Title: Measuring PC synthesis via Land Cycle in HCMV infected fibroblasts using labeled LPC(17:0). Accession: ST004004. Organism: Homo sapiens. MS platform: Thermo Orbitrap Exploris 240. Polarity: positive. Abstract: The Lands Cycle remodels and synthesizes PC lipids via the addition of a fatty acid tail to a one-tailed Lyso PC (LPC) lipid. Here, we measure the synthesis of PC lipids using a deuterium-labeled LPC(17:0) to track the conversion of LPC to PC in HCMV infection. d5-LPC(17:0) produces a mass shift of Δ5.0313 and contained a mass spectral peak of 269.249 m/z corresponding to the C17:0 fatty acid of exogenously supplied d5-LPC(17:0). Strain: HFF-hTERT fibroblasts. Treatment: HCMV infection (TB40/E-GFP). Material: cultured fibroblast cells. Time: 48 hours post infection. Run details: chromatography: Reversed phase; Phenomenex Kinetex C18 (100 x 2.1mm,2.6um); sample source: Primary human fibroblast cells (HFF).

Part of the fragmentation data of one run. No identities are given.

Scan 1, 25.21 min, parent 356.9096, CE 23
strong (>30%): 85.905 182.140

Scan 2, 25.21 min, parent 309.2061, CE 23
strong (>30%): 54.364 57.231 57.787 63.352 63.914 104.722 115.895 169.643 196.037 240.495 253.377

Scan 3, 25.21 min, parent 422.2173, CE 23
strong (>30%): 93.010 294.949 328.327 366.172

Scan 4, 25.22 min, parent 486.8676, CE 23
strong (>30%): 84.944 202.066 330.080 366.824 436.175

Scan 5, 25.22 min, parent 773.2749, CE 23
strong (>30%): 128.919 185.323 202.089 202.142

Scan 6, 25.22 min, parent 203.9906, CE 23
strong (>30%): 203.991
medium (5-30%): 46.037

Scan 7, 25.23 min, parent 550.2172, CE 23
strong (>30%): 60.384 62.171 64.451 65.742 66.401 80.688 81.184 89.768 104.199 118.684 122.552 157.486 241.105 264.379

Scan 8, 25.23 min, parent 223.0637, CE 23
strong (>30%): 223.064
medium (5-30%): 54.032 62.933 119.104

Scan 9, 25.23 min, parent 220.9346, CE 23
strong (>30%): 90.977
medium (5-30%): 119.118 152.166 165.055 193.122

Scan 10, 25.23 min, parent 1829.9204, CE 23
strong (>30%): 1425.870

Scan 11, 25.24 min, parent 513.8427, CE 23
strong (>30%): 55.316 55.449 59.487 62.256 64.100 67.372 71.392 80.668 106.714 161.558 174.576 214.578 218.688 280.422 297.936 327.339 426.136

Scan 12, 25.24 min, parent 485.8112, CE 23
strong (>30%): 78.994 84.096 121.142 176.792

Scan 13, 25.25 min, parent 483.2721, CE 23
strong (>30%): 95.057 167.948 167.958 236.288 256.786

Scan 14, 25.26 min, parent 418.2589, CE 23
strong (>30%): 66.349 97.616 122.726 231.796 283.194

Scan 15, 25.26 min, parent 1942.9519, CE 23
strong (>30%): 173.412 204.369 289.276 290.533 299.409 922.552 1648.077 1686.144

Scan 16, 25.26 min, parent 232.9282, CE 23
strong (>30%): 60.026 232.928

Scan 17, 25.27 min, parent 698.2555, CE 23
strong (>30%): 80.948 221.084 239.095 241.212 295.103 299.063 322.216 369.122 532.668
medium (5-30%): 88.045

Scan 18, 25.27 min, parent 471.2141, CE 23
strong (>30%): 471.214
medium (5-30%): 113.153 167.924 248.846 444.318

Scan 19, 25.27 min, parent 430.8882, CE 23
strong (>30%): 88.865 155.009 271.262 360.029 361.026

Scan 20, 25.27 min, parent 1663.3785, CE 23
strong (>30%): 308.532 485.635 564.792 576.786 599.623 1003.268 1178.964 1219.477

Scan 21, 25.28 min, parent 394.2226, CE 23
strong (>30%): 91.122 133.890 165.150 298.793

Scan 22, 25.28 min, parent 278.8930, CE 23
strong (>30%): 133.100 158.209 190.775 197.025 260.912 268.156

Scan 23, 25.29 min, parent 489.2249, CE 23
strong (>30%): 489.224
medium (5-30%): 52.923 67.010 87.995 292.690 399.788 400.983 412.409

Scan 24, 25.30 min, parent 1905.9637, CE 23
strong (>30%): 281.082 353.447 547.813 690.689 817.613 892.447 956.846 1364.954 1388.196 1646.196

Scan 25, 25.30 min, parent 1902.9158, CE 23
strong (>30%): 160.194 184.824 254.177 268.748 278.498 335.718 530.584

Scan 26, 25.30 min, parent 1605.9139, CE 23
strong (>30%): 261.814 262.838 308.744 461.635 462.873 503.345 571.326 970.669 1039.772 1541.195

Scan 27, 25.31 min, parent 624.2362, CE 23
strong (>30%): 78.950 101.905 141.139 221.084 295.103 330.294 343.006 499.397 523.339

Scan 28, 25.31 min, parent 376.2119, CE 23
strong (>30%): 57.858 65.152 66.128 70.435 78.106 83.591 88.846 89.655 103.906 152.606 198.640 235.643 376.209

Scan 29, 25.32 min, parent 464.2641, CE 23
strong (>30%): 99.055 119.882 218.232 223.051 309.831

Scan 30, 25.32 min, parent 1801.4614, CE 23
strong (>30%): 265.778 315.962 604.597 973.098 1019.037 1111.018
